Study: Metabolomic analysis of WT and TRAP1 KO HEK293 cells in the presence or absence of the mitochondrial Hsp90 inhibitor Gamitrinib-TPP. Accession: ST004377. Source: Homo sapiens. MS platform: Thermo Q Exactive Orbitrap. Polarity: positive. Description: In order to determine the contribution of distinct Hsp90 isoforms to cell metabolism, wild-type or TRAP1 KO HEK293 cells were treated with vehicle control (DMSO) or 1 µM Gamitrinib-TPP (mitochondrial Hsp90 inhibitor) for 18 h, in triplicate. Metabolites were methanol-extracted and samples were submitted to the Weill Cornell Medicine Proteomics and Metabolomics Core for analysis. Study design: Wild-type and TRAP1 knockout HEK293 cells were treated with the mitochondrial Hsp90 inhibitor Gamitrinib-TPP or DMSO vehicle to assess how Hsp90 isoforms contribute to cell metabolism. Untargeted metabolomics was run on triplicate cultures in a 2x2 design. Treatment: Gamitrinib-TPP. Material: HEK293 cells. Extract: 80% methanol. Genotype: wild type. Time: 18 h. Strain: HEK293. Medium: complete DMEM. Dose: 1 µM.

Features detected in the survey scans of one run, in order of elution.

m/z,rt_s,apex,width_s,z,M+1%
106.972,1127,2.1e4,145,-,-
532.847,1127,1.8e4,85,-,-
134.060,1127,1.6e4,367,-,-
227.061,1128,2.5e5,163,-,-
186.034,1128,2.3e5,162,-,-
452.881,1128,1.3e5,82,-,-
351.937,1128,9.0e4,94,-,-
454.869,1128,7.1e4,94,1,18
276.962,1128,2.0e4,67,-,-
299.978,1128,1.9e4,113,-,-
315.971,1128,1.9e4,95,-,-
115.075,1128,1.8e4,386,-,-
274.201,1128,1.6e4,346,-,-
380.851,1128,1.5e4,82,-,-
88.112,1129,2.0e5,466,-,-
204.045,1129,6.8e4,130,-,-
298.944,1129,6.0e4,85,-,-
206.028,1129,5.2e4,161,-,-
374.903,1129,4.4e4,81,-,-
339.971,1129,3.9e4,94,-,-
246.933,1129,3.1e4,89,-,-
311.945,1129,2.2e4,87,-,-
313.934,1129,1.9e4,94,-,-
652.843,1129,1.8e4,69,-,-
247.004,1131,4.9e4,138,-,-
186.995,1131,4.2e4,89,-,-
400.887,1131,4.0e4,82,-,-
216.012,1131,3.8e4,100,-,-
476.852,1131,2.8e4,86,-,-
394.932,1131,2.1e4,83,-,-
334.961,1131,1.7e4,91,-,-
129.127,1132,1.6e4,291,-,-
556.854,1132,1.6e4,15,-,-
162.034,1133,4.5e4,121,-,-
109.076,1133,2.5e4,361,-,-
202.144,1133,1.9e4,385,-,-
78.956,1133,1.8e4,225,-,-
198.001,1135,5.8e4,161,-,-
352.972,1135,3.7e4,91,-,-
262.982,1135,1.9e4,145,-,-
